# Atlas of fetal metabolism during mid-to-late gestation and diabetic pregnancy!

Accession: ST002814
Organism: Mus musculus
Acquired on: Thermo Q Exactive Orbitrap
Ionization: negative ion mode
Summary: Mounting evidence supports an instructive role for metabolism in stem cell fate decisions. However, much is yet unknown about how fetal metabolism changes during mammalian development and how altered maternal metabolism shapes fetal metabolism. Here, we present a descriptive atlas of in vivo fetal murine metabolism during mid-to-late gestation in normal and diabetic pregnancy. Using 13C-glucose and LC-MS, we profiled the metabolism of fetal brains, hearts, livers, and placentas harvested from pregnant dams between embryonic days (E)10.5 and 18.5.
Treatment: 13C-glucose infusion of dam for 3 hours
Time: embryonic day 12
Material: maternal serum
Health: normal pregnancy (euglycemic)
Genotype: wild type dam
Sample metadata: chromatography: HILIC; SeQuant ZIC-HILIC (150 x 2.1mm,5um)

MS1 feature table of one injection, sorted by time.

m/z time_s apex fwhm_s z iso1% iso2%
96.007 254 3.1e4 265 - - -
410.155 254 3.1e4 19 - - -
165.996 254 2.4e4 193 - - -
375.158 254 2.3e4 19 - - -
160.060 257 4.2e5 42 1 9 -
245.077 257 3.2e5 32 1 11 -
186.044 257 2.7e5 23 1 21 14
89.016 257 2.1e5 23 - - -
336.071 257 1.6e5 45 - - -
89.029 257 1.4e5 29 - - -
206.045 257 1.2e5 143 - - -
189.055 257 1.1e5 23 - - -
94.037 257 8.6e4 32 - - -
243.061 257 8.5e4 32 - - -
238.042 257 7.1e4 29 - - -
232.086 257 6.7e4 26 - - -
279.124 257 6.6e4 19 - - -
261.021 257 5.3e4 23 - - -
115.019 257 4.2e4 29 - - -
249.148 257 2.9e4 244 - - -
177.021 257 2.8e4 26 - - -
269.065 257 2.8e4 32 - - -
150.021 257 2.5e4 29 - - -
355.096 257 2.2e4 70 - - -
358.053 257 2.1e4 26 - - -
89.026 260 4.3e5 19 - - -
89.046 260 4.2e5 19 1 14 13
89.035 260 2.4e5 13 1 13 17
233.082 260 2.3e5 23 1 21 67
89.026 260 2.2e5 38 - - -
92.042 260 2.0e5 19 - - -
92.009 260 1.5e5 29 - - -
250.035 260 1.3e5 139 - - -
270.974 260 1.0e5 26 - - -
92.057 260 1.0e5 26 - - -
133.049 260 8.3e4 49 - - -
317.016 260 7.3e4 29 - - -
263.022 260 7.3e4 26 - - -
236.092 260 5.9e4 23 - - -
238.091 260 5.9e4 29 - - -
291.995 260 5.6e4 26 - - -
238.107 260 5.6e4 160 - - -
174.039 260 5.2e4 39 - - -
197.030 260 5.0e4 39 - - -
377.140 260 4.3e4 90 - - -
338.077 260 4.2e4 42 - - -
187.023 260 3.9e4 22 - - -
188.060 260 3.7e4 13 - - -
135.081 260 3.5e4 23 - - -
328.044 260 3.1e4 32 - - -
192.066 260 3.0e4 16 - - -
135.023 260 3.0e4 23 - - -
359.123 260 3.0e4 42 - - -
166.956 260 3.0e4 115 - - -
279.037 260 2.7e4 29 - - -
250.143 260 2.5e4 247 - - -
110.023 260 2.4e4 177 - - -
164.034 260 2.4e4 35 - - -
273.984 260 2.3e4 23 - - -
266.009 260 2.3e4 121 - - -
194.938 260 2.2e4 90 - - -
342.091 260 2.0e4 32 - - -
294.145 260 2.0e4 32 - - -
175.023 260 1.9e4 52 - - -
288.985 264 2.4e5 29 - - -
358.149 264 1.2e5 19 - - -
90.035 264 1.1e5 19 - - -
221.011 264 9.9e4 32 - - -
182.971 264 9.0e4 245 - - -
287.988 264 6.5e4 32 - - -
188.055 264 5.4e4 32 - - -
301.055 264 5.2e4 32 - - -
224.021 264 4.5e4 29 - - -
92.037 264 4.4e4 26 - - -
162.021 264 4.1e4 29 - - -
125.023 264 3.2e4 38 - - -
223.038 264 3.1e4 26 - - -
241.101 264 3.0e4 32 - - -
174.953 264 3.0e4 77 - - -
297.133 264 2.3e4 46 - - -
145.012 264 2.2e4 38 - - -
158.044 264 2.1e4 96 - - -
216.086 264 2.1e4 80 - - -
260.128 264 2.1e4 29 - - -
220.145 264 2.1e4 137 - - -
208.933 264 1.9e4 58 - - -
170.995 267 2.5e5 124 - - -
89.034 267 2.4e5 26 - - -
226.082 267 2.0e5 29 1 16 -
135.030 267 1.7e5 23 - - -
182.896 267 1.0e5 71 - - -
182.987 267 1.0e5 36 - - -
89.010 267 1.0e5 19 - - -
113.023 267 7.9e4 29 - - -
193.061 267 7.8e4 26 - - -
337.129 267 7.7e4 19 - - -
236.084 267 7.6e4 32 - - -
110.034 267 6.8e4 26 - - -
192.032 267 6.1e4 26 - - -
237.090 267 5.4e4 182 - - -
192.997 267 5.4e4 26 - - -
174.076 267 5.2e4 45 - - -
315.054 267 4.4e4 22 - - -
182.974 267 3.6e4 165 - - -
390.085 267 3.1e4 16 - - -
269.978 267 2.9e4 23 - - -
255.045 267 2.7e4 16 - - -
122.071 267 2.4e4 16 - - -
112.039 267 2.3e4 118 - - -
137.985 267 2.3e4 64 - - -
195.031 267 2.2e4 23 - - -
213.112 267 2.2e4 38 - - -
152.070 267 2.2e4 123 - - -
172.956 270 3.6e5 93 - - -
173.055 270 2.0e5 57 - - -
101.023 270 1.7e5 32 - - -
229.047 270 1.6e5 19 - - -
387.149 270 1.4e5 19 - - -
219.076 270 1.4e5 26 - - -
291.088 270 1.3e5 19 1 22 -
387.075 270 1.2e5 23 1 25 -
230.113 270 1.1e5 32 - - -
215.052 270 9.1e4 22 - - -
304.051 270 8.4e4 19 - - -
375.021 270 8.3e4 22 - - -
115.002 270 8.2e4 87 - - -
184.060 270 7.4e4 80 - - -
78.994 270 7.2e4 26 - - -
193.000 270 7.1e4 22 - - -
159.028 270 7.0e4 29 - - -
118.049 270 6.8e4 29 - - -
193.098 270 6.4e4 25 - - -
154.945 270 6.4e4 39 - - -
231.044 270 6.0e4 16 - - -
431.201 270 5.7e4 19 - - -
242.102 270 4.7e4 41 - - -
142.086 270 4.6e4 35 - - -
166.060 270 4.5e4 19 - - -
347.109 270 4.4e4 19 - - -
381.201 270 4.2e4 152 - - -
290.092 270 3.7e4 16 - - -
277.053 270 3.7e4 19 - - -
185.055 270 3.6e4 32 - - -
310.128 270 3.6e4 35 - - -
386.079 270 3.5e4 16 - - -
182.996 270 3.3e4 61 - - -
294.098 270 3.3e4 13 - - -
94.954 270 3.2e4 127 - - -
319.026 270 3.1e4 22 - - -
131.083 270 2.5e4 32 - - -
185.044 270 2.2e4 35 - - -
219.087 270 2.1e4 44 - - -
183.101 270 1.7e4 136 - - -
187.096 270 1.7e4 38 - - -
197.020 273 4.2e5 19 1 6 -
324.165 273 4.0e5 16 1 12 -
161.044 273 2.3e5 29 - - -
207.076 273 1.9e5 19 - - -
253.037 273 1.6e5 22 - - -
182.934 273 1.2e5 54 - - -
363.176 273 1.1e5 22 - - -
343.061 273 5.6e4 29 - - -
271.048 273 5.2e4 19 - - -
379.055 273 5.0e4 19 - - -
236.076 273 5.0e4 25 - - -
220.081 273 4.0e4 22 - - -
235.038 273 3.8e4 19 - - -
241.107 273 3.8e4 48 - - -
142.994 273 3.2e4 29 - - -
401.155 273 3.2e4 13 - - -
173.956 273 3.1e4 71 - - -
395.134 273 3.0e4 13 - - -
282.097 273 2.8e4 25 - - -
267.050 273 2.8e4 23 - - -
166.029 273 2.8e4 259 - - -
177.039 273 2.8e4 115 - - -
404.158 273 2.7e4 19 - - -
243.122 273 2.7e4 41 - - -
374.025 273 2.6e4 16 - - -
248.056 273 2.3e4 16 - - -
170.044 273 2.2e4 41 - - -
154.060 273 2.2e4 38 - - -
113.034 273 2.1e4 32 - - -
202.107 276 2.0e5 38 - - -
322.113 276 1.3e5 13 - - -
89.001 276 1.3e5 35 - - -
301.999 276 1.0e5 16 - - -
270.101 276 9.9e4 25 - - -
144.974 276 7.5e4 54 - - -
74.023 276 6.3e4 29 - - -
151.005 276 6.3e4 19 - - -
130.125 276 6.0e4 35 - - -
253.092 276 5.9e4 22 - - -
193.140 276 5.7e4 22 - - -
297.044 276 4.1e4 29 - - -
153.996 276 3.7e4 13 - - -
131.044 276 3.2e4 28 - - -
286.090 276 2.5e4 22 - - -
217.051 276 2.5e4 19 - - -
169.016 276 2.3e4 13 - - -
